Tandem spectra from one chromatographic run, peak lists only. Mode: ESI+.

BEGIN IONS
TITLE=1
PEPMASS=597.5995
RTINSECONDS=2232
597.597 100
330.338 5
313.324 18
312.332 5
312.299 10
311.302 8
311.286 5
284.277 3
283.263 4
END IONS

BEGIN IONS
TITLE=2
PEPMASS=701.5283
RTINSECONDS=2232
701.519 100
571.462 3
538.491 8
428.310 10
END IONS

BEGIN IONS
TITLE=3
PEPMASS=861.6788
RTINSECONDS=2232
861.687 100
90.069 5
89.060 2
END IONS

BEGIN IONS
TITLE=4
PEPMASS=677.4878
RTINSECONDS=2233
659.532 33
619.462 32
463.327 83
377.318 100
END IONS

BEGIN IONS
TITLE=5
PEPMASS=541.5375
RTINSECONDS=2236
541.539 100
312.292 27
312.270 10
284.307 7
257.263 6
256.256 6
184.897 3
END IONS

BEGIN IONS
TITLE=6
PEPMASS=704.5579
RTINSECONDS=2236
704.653 24
704.609 25
704.586 12
704.554 100
704.513 50
704.462 54
704.355 5
END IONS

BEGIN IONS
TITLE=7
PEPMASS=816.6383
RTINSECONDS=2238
816.642 100
799.614 26
339.287 7
177.109 3
133.084 7
89.062 6
END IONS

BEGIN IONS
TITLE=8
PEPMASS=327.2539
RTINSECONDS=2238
327.256 29
228.086 12
215.027 70
174.992 21
168.058 59
152.062 71
98.985 100
80.974 18
77.040 24
57.073 46
END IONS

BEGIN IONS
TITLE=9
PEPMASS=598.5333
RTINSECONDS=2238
360.357 20
360.341 100
356.321 40
313.322 19
END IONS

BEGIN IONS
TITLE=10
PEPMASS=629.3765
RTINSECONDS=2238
629.378 100
548.605 1
517.253 14
517.236 4
405.138 3
405.123 12
404.137 2
404.119 5
254.824 1
137.038 3
136.040 1
89.064 1
END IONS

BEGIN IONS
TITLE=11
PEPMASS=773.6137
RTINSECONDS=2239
773.616 100
756.616 11
756.563 16
489.371 5
374.719 1
133.087 4
127.142 2
89.058 4
END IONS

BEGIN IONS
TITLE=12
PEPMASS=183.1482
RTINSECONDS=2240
181.071 45
168.074 18
168.060 9
154.059 10
140.047 28
129.072 16
128.061 9
115.054 100
100.929 11
98.987 33
89.039 16
80.973 30
56.945 19
55.940 8
END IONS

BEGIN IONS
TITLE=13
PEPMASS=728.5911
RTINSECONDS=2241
711.608 53
711.573 99
711.544 100
711.498 23
551.516 20
459.298 27
341.352 63
133.085 75
121.105 9
89.062 8
57.074 10
END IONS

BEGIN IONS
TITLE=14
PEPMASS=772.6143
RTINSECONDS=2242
772.604 100
755.614 79
569.722 14
432.698 72
295.096 40
111.113 12
END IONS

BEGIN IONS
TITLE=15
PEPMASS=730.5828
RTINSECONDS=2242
730.588 100
527.399 10
339.264 3
END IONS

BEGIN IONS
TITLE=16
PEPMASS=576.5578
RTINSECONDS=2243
295.302 85
283.282 100
282.279 50
282.264 33
247.235 31
119.089 32
111.120 31
69.073 16
END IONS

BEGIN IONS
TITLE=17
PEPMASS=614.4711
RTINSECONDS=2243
415.260 34
359.075 31
359.056 19
358.056 28
357.070 100
355.066 72
282.053 28
281.037 22
270.991 41
268.997 22
266.992 22
223.088 22
221.094 20
73.047 18
END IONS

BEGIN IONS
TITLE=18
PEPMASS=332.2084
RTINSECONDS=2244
332.207 20
240.264 100
91.059 51
58.072 8
END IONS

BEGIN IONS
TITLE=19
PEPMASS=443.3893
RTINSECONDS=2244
425.391 100
386.107 32
93.076 47
END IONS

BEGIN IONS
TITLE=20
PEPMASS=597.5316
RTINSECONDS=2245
580.496 26
341.359 23
340.360 20
313.333 58
312.321 100
312.304 95
311.305 22
311.286 22
END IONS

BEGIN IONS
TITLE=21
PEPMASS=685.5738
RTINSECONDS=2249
668.564 16
430.088 96
429.102 10
401.969 25
355.059 12
342.022 100
341.013 63
282.038 16
281.050 36
266.993 20
256.827 15
222.087 14
221.081 11
207.032 13
END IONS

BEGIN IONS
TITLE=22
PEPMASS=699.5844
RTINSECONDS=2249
699.589 100
682.474 16
654.426 32
426.333 8
256.825 10
80.947 2
END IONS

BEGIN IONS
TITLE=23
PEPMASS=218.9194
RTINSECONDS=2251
203.142 89
201.125 59
200.133 100
147.111 37
133.102 5
128.103 4
128.059 18
121.064 13
91.055 11
84.084 35
84.046 7
82.951 14
END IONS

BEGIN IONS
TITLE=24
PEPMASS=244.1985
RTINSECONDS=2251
244.200 100
186.123 8
183.070 23
172.117 30
112.075 12
84.078 10
55.055 4
END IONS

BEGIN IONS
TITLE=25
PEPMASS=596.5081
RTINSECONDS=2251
596.503 24
579.486 61
579.447 5
340.355 20
330.324 20
327.201 8
312.328 81
312.309 11
311.303 100
283.265 20
133.085 25
89.062 12
88.078 4
57.071 4
END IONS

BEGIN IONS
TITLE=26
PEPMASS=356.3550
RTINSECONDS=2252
356.354 100
338.341 46
268.006 18
166.072 14
128.058 4
91.059 7
73.030 9
END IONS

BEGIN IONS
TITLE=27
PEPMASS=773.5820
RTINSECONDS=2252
773.583 100
295.107 5
256.819 9
END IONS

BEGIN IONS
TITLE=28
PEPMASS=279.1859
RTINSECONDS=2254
201.047 47
183.042 3
173.053 6
171.036 4
157.021 2
153.074 3
149.024 100
147.033 3
128.062 3
121.029 9
93.037 1
77.040 3
65.041 6
57.073 2
END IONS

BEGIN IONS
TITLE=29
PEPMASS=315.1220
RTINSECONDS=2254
282.062 62
255.163 30
80.946 100
END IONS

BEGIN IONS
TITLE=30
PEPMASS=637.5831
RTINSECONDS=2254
637.575 100
356.306 5
282.267 14
END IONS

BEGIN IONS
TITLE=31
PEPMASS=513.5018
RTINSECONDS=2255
284.267 54
283.258 27
257.255 100
256.261 84
80.951 7
END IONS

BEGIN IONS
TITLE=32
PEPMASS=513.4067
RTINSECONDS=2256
513.413 100
284.278 7
284.260 5
283.255 24
257.270 5
257.254 2
256.258 8
80.949 1
END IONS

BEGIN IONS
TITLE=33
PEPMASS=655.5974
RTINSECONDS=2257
655.592 36
637.584 100
637.551 29
594.511 5
399.358 41
399.323 4
356.318 7
356.299 3
338.308 25
300.292 3
283.257 7
282.296 6
282.280 17
100.078 11
END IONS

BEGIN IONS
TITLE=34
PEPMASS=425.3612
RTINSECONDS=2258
365.198 100
365.172 13
281.138 17
END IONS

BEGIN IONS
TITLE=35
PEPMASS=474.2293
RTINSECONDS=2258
474.224 100
459.208 2
457.219 3
455.211 2
441.207 3
425.156 2
352.150 2
352.130 3
341.135 4
340.132 13
338.109 3
326.111 2
324.094 2
323.133 4
END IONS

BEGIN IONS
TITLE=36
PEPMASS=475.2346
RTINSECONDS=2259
475.234 100
412.145 3
355.146 35
355.118 3
341.135 7
340.136 7
339.128 9
339.112 7
338.114 9
337.146 8
326.134 4
326.112 5
207.108 4
134.098 3
END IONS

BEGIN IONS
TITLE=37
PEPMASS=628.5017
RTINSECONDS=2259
516.257 53
516.231 65
404.120 100
248.159 4
136.040 11
134.062 27
END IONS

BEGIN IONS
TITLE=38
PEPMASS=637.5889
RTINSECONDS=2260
637.582 100
465.314 3
356.316 3
356.297 4
338.320 5
338.298 7
338.285 1
283.270 4
282.279 19
100.078 4
END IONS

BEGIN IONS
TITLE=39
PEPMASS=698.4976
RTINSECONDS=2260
698.506 100
653.443 48
551.503 16
519.372 78
501.369 10
501.345 9
385.294 33
367.293 6
239.236 25
133.071 2
119.088 12
119.079 2
97.102 4
69.039 1
END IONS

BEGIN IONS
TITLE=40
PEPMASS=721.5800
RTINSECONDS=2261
721.579 100
703.588 74
69.059 3
END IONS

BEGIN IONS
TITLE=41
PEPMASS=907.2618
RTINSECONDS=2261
907.269 100
907.250 24
430.088 9
429.074 5
356.066 21
355.079 13
340.990 8
END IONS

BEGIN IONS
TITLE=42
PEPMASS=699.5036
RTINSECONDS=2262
699.501 100
654.441 11
654.415 11
520.375 46
519.374 26
386.315 24
386.291 22
385.307 15
385.279 12
240.239 5
239.242 14
148.069 4
120.089 9
119.085 18
END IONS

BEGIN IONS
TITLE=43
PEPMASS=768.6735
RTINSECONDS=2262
311.307 100
193.013 79
END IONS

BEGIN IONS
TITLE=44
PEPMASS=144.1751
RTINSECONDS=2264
142.062 23
129.062 14
128.047 28
117.075 10
116.054 10
115.051 34
102.040 20
98.959 29
91.057 11
89.041 16
77.037 27
76.030 10
58.944 25
57.936 100
END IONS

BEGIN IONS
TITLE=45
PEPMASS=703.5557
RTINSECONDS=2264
703.559 100
425.350 5
END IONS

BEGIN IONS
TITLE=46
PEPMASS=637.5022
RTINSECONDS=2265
356.322 7
356.297 14
283.262 49
282.282 100
216.917 11
174.007 13
100.072 15
END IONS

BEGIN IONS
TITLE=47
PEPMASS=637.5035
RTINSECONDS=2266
637.504 100
569.369 10
356.310 20
338.292 14
283.260 5
282.274 29
100.080 3
END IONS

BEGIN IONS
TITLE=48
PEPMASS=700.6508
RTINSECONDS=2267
665.504 4
655.620 43
655.581 48
637.597 100
637.573 35
637.545 13
537.497 4
537.461 4
455.327 4
399.362 20
100.078 10
81.071 3
END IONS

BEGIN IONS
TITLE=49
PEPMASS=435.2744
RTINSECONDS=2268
435.271 2
305.141 100
193.012 66
165.020 2
57.075 1
END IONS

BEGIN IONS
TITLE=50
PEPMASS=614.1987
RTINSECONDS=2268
373.084 22
357.069 100
356.059 17
355.074 39
299.071 38
283.053 38
282.054 25
281.053 59
268.999 19
267.999 23
224.062 19
223.060 21
209.026 21
207.040 17
END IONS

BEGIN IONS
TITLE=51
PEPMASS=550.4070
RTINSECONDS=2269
307.156 94
306.133 63
305.133 16
298.353 47
195.022 38
195.005 50
194.013 100
END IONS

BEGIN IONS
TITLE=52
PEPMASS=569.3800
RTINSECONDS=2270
569.378 100
457.246 7
END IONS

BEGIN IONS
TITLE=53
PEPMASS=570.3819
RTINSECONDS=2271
570.385 100
458.242 4
371.228 2
227.208 1
133.088 1
89.064 5
80.951 2
END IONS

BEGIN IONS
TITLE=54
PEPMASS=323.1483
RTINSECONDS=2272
305.136 12
193.013 100
165.020 34
80.950 2
END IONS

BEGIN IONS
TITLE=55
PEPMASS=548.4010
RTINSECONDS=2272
436.288 1
324.151 6
323.159 6
306.142 87
305.134 100
194.019 26
193.998 1
193.035 1
193.013 81
165.021 7
137.023 3
109.028 1
71.086 2
57.070 2
END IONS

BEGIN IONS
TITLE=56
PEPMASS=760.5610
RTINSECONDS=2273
563.521 37
549.482 100
505.119 23
505.104 35
503.122 23
425.325 21
343.024 48
341.028 59
313.284 84
311.250 23
282.048 35
281.063 43
281.052 26
223.088 38
END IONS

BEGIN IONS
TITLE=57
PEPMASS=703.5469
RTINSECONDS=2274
703.537 100
587.457 6
425.335 1
349.888 5
281.068 4
256.821 4
END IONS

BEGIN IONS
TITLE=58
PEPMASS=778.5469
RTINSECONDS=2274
778.558 100
760.680 13
662.540 12
606.391 21
590.394 11
546.626 7
519.441 14
505.436 14
428.717 6
372.732 22
370.735 24
314.783 15
312.781 5
312.774 12
END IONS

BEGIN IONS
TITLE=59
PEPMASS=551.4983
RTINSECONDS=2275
551.506 100
505.353 25
308.161 15
80.948 13
69.073 5
57.074 6
END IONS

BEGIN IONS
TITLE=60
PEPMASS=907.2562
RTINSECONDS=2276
429.082 100
281.057 81
221.087 27
END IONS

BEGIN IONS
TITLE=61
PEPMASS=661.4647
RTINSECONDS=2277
661.469 100
489.363 2
405.235 10
405.219 1
END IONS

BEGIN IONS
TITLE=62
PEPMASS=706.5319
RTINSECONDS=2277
138.910 44
80.950 100
END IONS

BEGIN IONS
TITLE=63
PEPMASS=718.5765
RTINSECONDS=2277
718.582 100
383.311 12
374.737 8
105.063 4
END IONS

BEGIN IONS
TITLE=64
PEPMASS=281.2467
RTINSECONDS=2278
202.053 22
184.901 21
172.044 5
151.023 68
150.019 100
149.023 21
122.033 8
77.039 10
67.054 3
END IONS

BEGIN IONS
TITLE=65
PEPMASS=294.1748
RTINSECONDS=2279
202.058 29
149.029 36
133.068 7
92.058 50
91.056 100
65.043 31
END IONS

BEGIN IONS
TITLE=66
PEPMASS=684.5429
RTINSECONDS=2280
537.491 9
537.462 12
429.088 100
425.322 6
355.087 6
355.066 40
341.019 72
281.050 13
267.000 19
248.981 8
223.058 8
221.087 19
147.069 10
73.048 9
END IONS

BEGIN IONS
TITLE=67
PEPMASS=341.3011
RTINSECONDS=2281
265.071 20
243.117 12
229.041 100
228.081 4
215.027 11
181.070 10
166.078 22
165.074 6
165.065 38
152.062 41
151.059 18
115.057 5
91.052 9
80.946 11
END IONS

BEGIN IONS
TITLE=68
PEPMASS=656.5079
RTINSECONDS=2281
638.626 10
638.588 30
638.567 10
467.379 100
467.353 32
425.325 8
400.346 6
383.242 69
383.232 40
339.318 4
198.857 11
109.101 4
100.079 8
67.056 3
END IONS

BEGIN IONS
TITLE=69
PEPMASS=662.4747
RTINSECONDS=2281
662.479 100
490.377 2
490.359 9
489.343 7
285.809 4
283.261 36
198.850 3
136.062 4
END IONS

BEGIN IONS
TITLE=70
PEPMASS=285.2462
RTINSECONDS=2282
215.898 100
215.155 75
202.876 24
174.869 22
82.949 46
80.949 31
70.065 14
END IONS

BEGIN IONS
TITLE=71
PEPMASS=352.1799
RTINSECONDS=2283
307.179 38
282.156 55
279.096 100
201.048 77
174.019 14
174.007 29
164.070 14
101.060 33
99.047 11
99.041 32
80.953 29
80.944 20
74.101 37
61.031 17
END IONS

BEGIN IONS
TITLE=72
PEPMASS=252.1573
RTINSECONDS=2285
234.079 7
224.101 29
210.079 21
196.071 41
196.046 21
136.060 100
134.092 11
126.098 22
121.061 5
107.092 5
104.107 5
101.067 32
70.067 33
59.053 8
END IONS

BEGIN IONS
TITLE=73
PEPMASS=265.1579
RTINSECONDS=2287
223.975 78
219.186 13
206.086 100
205.161 50
205.071 37
196.962 49
167.060 56
86.064 8
80.952 16
80.055 31
57.937 27
END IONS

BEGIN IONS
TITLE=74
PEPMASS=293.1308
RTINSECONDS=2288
201.054 17
201.040 7
107.088 12
91.056 100
65.040 4
END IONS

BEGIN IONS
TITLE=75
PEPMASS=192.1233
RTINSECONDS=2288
163.049 44
162.036 100
149.030 6
121.009 11
119.051 16
118.069 5
117.052 16
109.011 36
91.055 43
65.048 37
END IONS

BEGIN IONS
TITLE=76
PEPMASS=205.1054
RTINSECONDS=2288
149.026 100
149.018 30
147.052 6
121.026 21
87.045 74
81.034 5
79.060 23
71.066 34
65.041 47
END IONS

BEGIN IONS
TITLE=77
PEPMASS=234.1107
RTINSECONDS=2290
216.159 13
216.121 100
206.083 7
198.111 30
156.098 16
154.092 4
146.056 6
144.098 4
131.073 4
117.062 5
107.969 3
84.082 57
80.947 6
70.067 3
END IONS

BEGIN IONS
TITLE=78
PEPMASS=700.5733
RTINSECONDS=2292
700.582 48
655.453 100
537.494 24
537.481 5
521.374 5
511.399 28
495.411 19
455.344 5
441.352 6
427.329 6
427.299 14
399.236 17
120.090 16
119.085 28
END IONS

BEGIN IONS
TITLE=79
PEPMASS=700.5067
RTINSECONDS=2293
700.504 100
665.504 12
655.445 93
654.431 9
637.593 8
537.501 9
520.363 8
455.316 7
441.314 6
399.243 6
386.308 6
133.066 6
120.089 13
119.086 21
END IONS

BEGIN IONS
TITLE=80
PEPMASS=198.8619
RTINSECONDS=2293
181.115 100
181.075 60
169.079 97
121.023 33
80.948 27
END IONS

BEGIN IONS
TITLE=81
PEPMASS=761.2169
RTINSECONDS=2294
761.227 100
676.529 15
505.099 9
431.081 8
355.074 11
343.008 18
283.055 30
282.033 13
281.051 22
223.076 6
222.082 11
147.070 9
73.051 3
END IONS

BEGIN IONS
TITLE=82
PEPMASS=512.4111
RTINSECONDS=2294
283.264 100
283.241 44
256.271 16
256.255 42
88.074 6
END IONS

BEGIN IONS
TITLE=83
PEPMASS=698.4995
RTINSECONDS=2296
698.498 100
653.436 94
533.332 2
519.363 12
439.331 3
385.289 9
239.242 3
135.077 2
133.067 3
129.053 2
119.086 35
115.054 1
111.041 2
91.056 1
END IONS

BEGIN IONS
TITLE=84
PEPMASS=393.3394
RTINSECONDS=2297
322.253 100
322.228 6
251.179 2
251.164 10
250.164 45
236.145 17
236.130 3
151.032 3
150.030 20
149.019 9
END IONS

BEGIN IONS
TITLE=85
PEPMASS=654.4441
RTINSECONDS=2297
654.441 100
636.643 18
120.090 41
119.089 79
80.949 2
77.042 2
END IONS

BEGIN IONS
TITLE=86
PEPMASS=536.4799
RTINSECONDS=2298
519.129 3
503.121 4
503.102 10
415.025 37
414.997 4
341.015 13
326.966 24
281.046 100
265.020 6
248.986 4
221.082 8
207.029 4
147.067 18
73.050 5
END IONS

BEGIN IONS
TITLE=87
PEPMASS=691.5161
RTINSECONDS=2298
691.526 100
523.457 9
200.860 11
END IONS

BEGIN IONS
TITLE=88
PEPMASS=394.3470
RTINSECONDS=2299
394.342 100
323.254 19
323.223 1
322.250 8
252.171 3
252.161 2
251.158 4
250.148 2
237.140 1
134.096 15
END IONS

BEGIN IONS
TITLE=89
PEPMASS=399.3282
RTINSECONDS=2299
381.280 36
255.203 29
175.019 100
149.026 35
129.053 14
80.949 6
END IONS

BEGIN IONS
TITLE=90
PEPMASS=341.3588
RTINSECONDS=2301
341.362 100
228.098 13
215.035 3
167.083 12
165.068 9
152.069 13
152.054 11
91.059 3
77.039 5
65.043 3
57.073 4
END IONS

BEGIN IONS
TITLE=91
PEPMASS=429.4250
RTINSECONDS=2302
411.355 10
338.340 100
338.321 28
321.321 66
303.301 13
83.085 7
81.068 7
END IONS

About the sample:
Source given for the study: vinegar
Acquired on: Agilent 5977B,  TripleTOF5600
Sample: material: commercial vinegar
Title: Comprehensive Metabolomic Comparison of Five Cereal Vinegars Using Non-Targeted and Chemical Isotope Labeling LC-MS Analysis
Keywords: GC-MS, LC-MS
MassIVE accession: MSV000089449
